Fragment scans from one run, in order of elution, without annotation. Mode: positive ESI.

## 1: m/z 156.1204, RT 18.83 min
(133.1047) 317
(105.0731) 1000
(93.0365) 98
(87.0626) 61
(77.0418) 330
(59.0316) 123

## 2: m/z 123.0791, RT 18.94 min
(123.0806) 280
(82.0527) 1000
(81.0701) 89

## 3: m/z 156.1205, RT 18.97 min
(133.1046) 272
(105.0732) 1000
(77.0419) 345
(59.0316) 104

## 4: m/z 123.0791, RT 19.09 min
(123.0802) 162
(82.0527) 1000
(81.0700) 52

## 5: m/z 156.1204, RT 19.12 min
(156.1209) 47
(133.1046) 305
(128.0892) 127
(115.0939) 43
(105.0732) 1000
(93.0368) 132
(87.0624) 52
(77.0419) 402
(75.0262) 43
(62.9900) 51
(59.0315) 73

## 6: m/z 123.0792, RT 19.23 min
(123.0804) 257
(106.0904) 43
(82.0527) 1000

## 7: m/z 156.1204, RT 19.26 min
(133.1045) 277
(128.0891) 121
(115.0942) 53
(105.0733) 1000
(93.0369) 142
(87.0626) 59
(81.0004) 52
(77.0419) 439
(75.0262) 43
(62.9901) 48
(59.0315) 74

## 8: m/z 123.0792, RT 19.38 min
(123.0798) 172
(82.0527) 1000

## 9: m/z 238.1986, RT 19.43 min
(238.1970) 93
(215.1826) 502
(133.1046) 1000
(128.8398) 57
(115.0936) 79
(91.0575) 263
(77.0417) 110
(75.0262) 104
(73.0470) 312
(61.0109) 80
(59.0316) 409
(52.9277) 51

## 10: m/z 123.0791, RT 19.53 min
(123.0798) 103
(82.0527) 1000

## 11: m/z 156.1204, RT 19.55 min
(156.1208) 46
(133.1045) 286
(128.0892) 110
(105.0732) 1000
(93.0369) 124
(87.0624) 53
(81.0003) 41
(77.0419) 355
(62.9900) 51
(59.0315) 56

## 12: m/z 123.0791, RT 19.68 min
(123.0797) 113
(82.0527) 1000

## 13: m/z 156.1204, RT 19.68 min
(156.1214) 47
(139.0741) 54
(133.1045) 270
(128.0892) 120
(115.0938) 46
(105.0732) 1000
(98.0475) 71
(93.0368) 121
(87.0624) 49
(77.0418) 392
(62.9900) 45
(59.0315) 59

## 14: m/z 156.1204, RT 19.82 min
(156.1207) 49
(139.0742) 50
(133.1045) 313
(128.0892) 119
(115.0946) 44
(105.0732) 1000
(98.0476) 52
(93.0369) 126
(87.0625) 58
(81.0005) 48
(77.0419) 414
(62.9900) 53
(59.0314) 60

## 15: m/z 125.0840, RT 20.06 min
(125.0827) 714
(84.0445) 1000
(83.0604) 184
(56.0498) 161

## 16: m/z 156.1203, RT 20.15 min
(139.0741) 70
(133.1044) 284
(128.0891) 95
(110.0714) 42
(105.0732) 1000
(98.0477) 98
(93.0368) 127
(87.0628) 52
(77.0418) 341
(59.0314) 54

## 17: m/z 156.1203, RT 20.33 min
(139.0752) 46
(133.1043) 308
(105.0732) 1000
(98.0475) 143
(93.0366) 50
(77.0419) 290

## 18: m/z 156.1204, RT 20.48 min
(139.0744) 65
(133.1045) 271
(128.0892) 122
(115.0944) 44
(105.0732) 1000
(98.0475) 82
(93.0368) 123
(87.0626) 55
(77.0418) 366
(59.0315) 50

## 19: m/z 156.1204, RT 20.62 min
(133.1043) 242
(128.0896) 43
(105.0732) 1000
(77.0418) 304
(75.0262) 55
(59.0315) 102

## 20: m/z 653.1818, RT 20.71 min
(653.1833) 1000
(593.0382) 18
(520.1328) 134
(505.1073) 142
(504.1027) 25
(490.0830) 27
(477.1160) 18
(370.7096) 14
(291.1501) 15
(280.7390) 16
(259.8079) 16
(180.0769) 14
(111.1173) 13
(67.9904) 12
(56.0486) 14
(50.9985) 12

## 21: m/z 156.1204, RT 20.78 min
(139.0744) 172
(133.1044) 336
(105.0733) 1000
(98.0476) 54
(87.0628) 51
(77.0419) 274
(59.0316) 61

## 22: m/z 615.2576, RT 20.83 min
(615.2583) 590
(539.2426) 1000

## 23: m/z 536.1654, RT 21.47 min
(536.1656) 784
(519.1417) 308
(503.1101) 373
(415.0382) 305
(359.0286) 118
(344.9766) 189
(299.0620) 1000
(283.0302) 270
(281.0523) 133
(266.9982) 215
(239.0948) 68
(225.0434) 130
(167.0555) 424
(149.0448) 123
(91.0575) 544
(73.0470) 370

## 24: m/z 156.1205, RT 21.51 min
(139.0740) 436
(133.1044) 346
(105.0731) 1000
(98.0478) 486
(93.0367) 78
(77.0418) 419
(69.0450) 87

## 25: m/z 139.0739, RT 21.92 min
(139.0745) 103
(122.0707) 166
(98.0476) 1000
(95.0606) 59
(57.0214) 113

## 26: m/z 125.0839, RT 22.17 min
(125.0827) 1000
(84.0809) 163
(84.0638) 147
(84.0445) 629

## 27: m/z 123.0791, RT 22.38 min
(123.0807) 597
(113.0836) 76
(82.0527) 1000
(81.0695) 84

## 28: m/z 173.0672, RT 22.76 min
(150.0141) 423
(141.0511) 58
(123.0405) 176
(122.0195) 288
(118.0354) 286
(104.0089) 53
(100.0245) 1000
(99.0033) 122
(82.0140) 611

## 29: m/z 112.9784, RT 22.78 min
(99.0063) 598
(90.0010) 1000
(80.9955) 59
(71.9520) 161

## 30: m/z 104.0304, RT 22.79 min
(90.0197) 224
(81.0144) 415
(72.0094) 60
(60.9580) 1000

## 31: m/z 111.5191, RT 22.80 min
(100.0115) 246
(98.0074) 480
(97.0097) 604
(89.0021) 1000
(88.0045) 936
(79.9968) 68
(78.9991) 43
(67.9901) 95

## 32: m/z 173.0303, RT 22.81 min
(173.0302) 49
(150.0144) 1000
(132.0037) 220
(122.0194) 761
(104.0086) 83
(99.0035) 275
(97.0079) 47
(80.9928) 75

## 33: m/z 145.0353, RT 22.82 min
(145.0352) 46
(122.0194) 1000
(121.9663) 597
(104.0087) 44
(103.9555) 40
(99.0036) 43
(97.0078) 115
(81.0145) 72
(78.9972) 90
(62.9294) 298
(60.9867) 48

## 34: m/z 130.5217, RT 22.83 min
(126.9722) 481
(113.9639) 392
(108.0227) 65
(96.0092) 138
(94.0124) 98
(87.0042) 1000
(85.0070) 983
(77.9989) 201
(76.0016) 107
(67.9351) 295

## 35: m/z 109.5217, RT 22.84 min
(98.0137) 362
(89.0085) 108
(87.0041) 395
(84.0030) 253
(77.9989) 87
(74.9978) 1000
(71.9404) 233
(65.9924) 318
(56.9873) 52
(54.9380) 64

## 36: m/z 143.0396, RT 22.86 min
(102.0339) 41
(88.0233) 125
(79.0180) 1000
(70.0127) 411
(61.0074) 68
(56.9652) 296

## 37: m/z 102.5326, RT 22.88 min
(88.0234) 114
(79.0181) 208
(77.0171) 73
(70.0128) 100
(68.0117) 193
(59.0065) 56
(56.9652) 1000

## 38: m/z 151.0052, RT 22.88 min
(146.0299) 226
(128.0193) 1000
(123.0144) 49
(118.0350) 79
(110.0088) 153
(105.0036) 418
(100.0246) 566
(86.9928) 424
(82.0140) 327
(68.9824) 234
(68.9523) 436

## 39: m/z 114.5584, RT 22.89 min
(80.0345) 187
(71.0293) 1000
(62.0240) 131

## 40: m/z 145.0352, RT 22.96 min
(122.0194) 1000
(121.9663) 234
(104.0087) 44
(97.0077) 101
(78.9972) 87
(62.9294) 114
(60.9868) 61

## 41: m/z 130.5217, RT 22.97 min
(126.9722) 89
(113.9639) 306
(96.0096) 72
(87.0042) 1000
(85.0070) 136
(77.9988) 210
(72.9374) 40
(67.9352) 61

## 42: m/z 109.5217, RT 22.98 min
(98.0138) 77
(96.0096) 79
(87.0043) 1000
(86.0065) 77
(84.0029) 305
(77.9989) 404
(74.9977) 692
(71.9404) 101
(65.9926) 174

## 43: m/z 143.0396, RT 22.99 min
(120.0238) 40
(88.0233) 193
(79.0180) 1000
(70.0128) 358
(61.0075) 63
(56.9652) 296

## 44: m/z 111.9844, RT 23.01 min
(98.0074) 486
(89.0021) 1000
(79.9968) 102

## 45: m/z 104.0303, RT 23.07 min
(97.0080) 201
(90.0198) 307
(81.0145) 405
(72.0091) 154
(61.0402) 41
(60.9580) 1000
(60.0811) 56
(58.0656) 43

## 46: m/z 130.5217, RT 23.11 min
(126.9725) 114
(113.9639) 375
(96.0093) 87
(87.0042) 1000
(85.0070) 181
(77.9989) 206
(72.9373) 51
(67.9351) 74

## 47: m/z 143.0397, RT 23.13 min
(88.0233) 228
(79.0180) 1000
(70.0128) 333
(61.0075) 49
(56.9652) 300

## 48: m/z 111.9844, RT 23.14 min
(107.0128) 53
(98.0074) 708
(89.0021) 1000
(88.9687) 69
(79.9966) 98
(70.9582) 102

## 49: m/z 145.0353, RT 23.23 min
(145.0354) 45
(122.0194) 1000
(121.9663) 164
(104.0085) 44
(99.0034) 49
(97.0078) 138
(81.0145) 46
(78.9972) 72
(62.9294) 74

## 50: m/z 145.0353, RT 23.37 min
(145.0352) 44
(122.0194) 1000
(121.9663) 227
(104.0085) 40
(99.0034) 45
(97.0078) 159
(90.0197) 45
(81.0144) 83
(78.9972) 66
(62.9293) 100

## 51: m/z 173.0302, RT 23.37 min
(150.0143) 1000
(149.9793) 43
(148.9774) 44
(132.0032) 201
(122.0193) 771
(104.0088) 60
(99.0034) 275
(89.9401) 42
(80.9926) 48

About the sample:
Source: Camellia sinensis
MS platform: Thermo Q-Exactive Focus
Study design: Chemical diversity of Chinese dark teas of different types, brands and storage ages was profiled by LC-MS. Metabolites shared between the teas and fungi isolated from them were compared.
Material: dark tea leaves
Time: 2 years storage
Treatment: Fuzhuan brick tea
Factory: Hunan Baishaxi Tea Factory Co. Ltd
Project: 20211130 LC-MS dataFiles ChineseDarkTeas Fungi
